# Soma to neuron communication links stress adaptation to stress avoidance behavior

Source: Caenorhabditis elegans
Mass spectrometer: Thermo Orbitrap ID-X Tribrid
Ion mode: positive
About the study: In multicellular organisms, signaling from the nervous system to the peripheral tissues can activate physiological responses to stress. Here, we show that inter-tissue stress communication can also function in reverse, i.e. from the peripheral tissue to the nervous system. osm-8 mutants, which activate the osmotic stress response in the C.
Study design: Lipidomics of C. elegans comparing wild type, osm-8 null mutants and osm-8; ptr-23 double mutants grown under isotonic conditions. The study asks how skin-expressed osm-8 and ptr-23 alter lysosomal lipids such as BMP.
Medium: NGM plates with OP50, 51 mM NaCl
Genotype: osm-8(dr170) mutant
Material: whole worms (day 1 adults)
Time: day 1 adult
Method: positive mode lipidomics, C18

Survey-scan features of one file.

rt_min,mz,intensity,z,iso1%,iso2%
2.96,644.393,4.7e5,1,39,-
2.96,694.429,3.2e5,1,41,-
2.96,322.274,2.0e5,-,-,-
2.96,486.358,1.3e5,-,-,-
2.96,315.180,1.3e5,-,-,-
2.96,744.445,1.0e5,-,-,-
2.98,636.387,8.7e5,1,36,-
2.98,660.387,1.4e5,-,-,-
2.98,400.233,1.2e5,-,-,-
2.98,347.226,1.1e5,-,-,-
3.01,492.324,4.3e5,-,-,-
3.01,475.297,2.4e5,-,-,-
3.01,710.423,2.0e5,-,-,-
3.01,383.205,1.1e5,-,-,-
3.03,732.445,2.5e5,-,-,-
3.03,363.221,1.9e5,-,-,-
3.03,692.413,1.4e5,-,-,-
3.03,400.269,1.3e5,-,-,-
3.03,314.196,1.3e5,-,-,-
3.03,273.170,1.1e5,-,-,-
3.03,548.306,1.1e5,-,-,-
3.03,391.252,1.0e5,-,-,-
3.06,615.346,6.2e5,1,33,-
3.06,557.293,4.7e5,1,35,-
3.06,468.971,3.6e5,-,-,-
3.06,275.258,1.8e5,-,-,-
3.06,487.361,1.1e5,-,-,-
3.06,299.258,1.1e5,-,-,-
3.06,1336.900,1.1e5,-,-,-
3.06,600.335,1.1e5,-,-,-
3.06,391.320,1.0e5,-,-,-
3.08,426.358,9.3e5,1,26,-
3.08,348.202,3.0e5,-,-,-
3.08,494.286,2.5e5,-,-,-
3.08,730.428,1.1e5,-,-,-
3.08,600.468,1.1e5,-,-,-
3.08,508.275,1.0e5,-,-,-
3.08,421.263,1.0e5,-,-,-
3.11,370.368,3.6e5,-,-,-
3.11,525.354,2.3e5,3,94,-
3.11,429.300,1.4e5,-,-,-
3.11,278.160,1.3e5,-,-,-
3.11,571.461,1.2e5,-,-,-
3.13,660.423,3.2e5,-,-,-
3.13,389.588,2.3e5,-,-,-
3.13,787.526,2.2e5,2,85,-
3.13,670.408,2.1e5,-,-,-
3.13,469.640,1.4e5,-,-,-
3.13,368.228,1.3e5,-,-,-
3.13,367.173,1.3e5,-,-,-
3.13,356.352,1.2e5,-,-,-
3.13,436.290,1.1e5,-,-,-
3.16,702.953,6.8e5,2,98,-
3.16,469.306,3.5e5,-,-,-
3.16,1404.899,2.3e5,1,65,-
3.16,270.279,1.8e5,-,-,-
3.16,321.279,1.3e5,-,-,-
3.16,267.120,1.2e5,-,-,-
3.16,407.247,1.1e5,-,-,-
3.16,438.233,9.7e4,-,-,-
3.18,298.274,4.1e5,-,-,-
3.18,755.469,3.1e5,-,-,-
3.18,622.408,1.7e5,-,-,-
3.18,698.400,1.1e5,-,-,-
3.18,427.230,1.1e5,-,-,-
3.18,472.363,9.9e4,-,-,-
3.18,342.227,9.8e4,-,-,-
3.21,502.290,9.6e5,1,22,-
3.21,311.294,5.0e5,-,-,-
3.21,518.332,1.4e5,-,-,-
3.21,527.435,1.3e5,-,-,-
3.21,520.348,1.2e5,-,-,-
3.21,438.358,1.0e5,-,-,-
3.23,1008.700,7.2e5,1,69,-
3.23,959.610,5.4e5,-,-,-
3.23,438.379,4.1e5,-,-,-
3.23,684.423,2.8e5,1,47,-
3.23,324.326,2.5e5,-,-,-
3.23,494.324,2.2e5,-,-,-
3.23,575.345,2.2e5,-,-,-
3.23,395.400,1.3e5,-,-,-
3.26,608.393,8.7e5,1,36,-
3.26,896.463,8.3e5,1,57,-
3.26,529.378,3.4e5,-,-,-
3.26,1018.581,3.2e5,-,-,-
3.26,901.419,2.2e5,-,-,-
3.26,633.382,2.1e5,-,-,-
3.26,323.294,2.1e5,-,-,-
3.26,450.233,1.3e5,-,-,-
3.26,696.423,1.2e5,-,-,-
3.26,422.384,1.1e5,-,-,-
3.29,544.337,9.1e5,-,-,-
3.29,587.453,6.7e5,1,33,-
3.29,1050.747,5.5e5,1,52,-
3.29,594.376,4.5e5,1,38,-
3.29,550.375,3.3e5,-,-,-
3.29,758.460,2.3e5,1,38,-
3.29,567.355,2.3e5,-,-,-
3.29,511.390,2.0e5,-,-,-
3.29,332.170,1.5e5,-,-,-
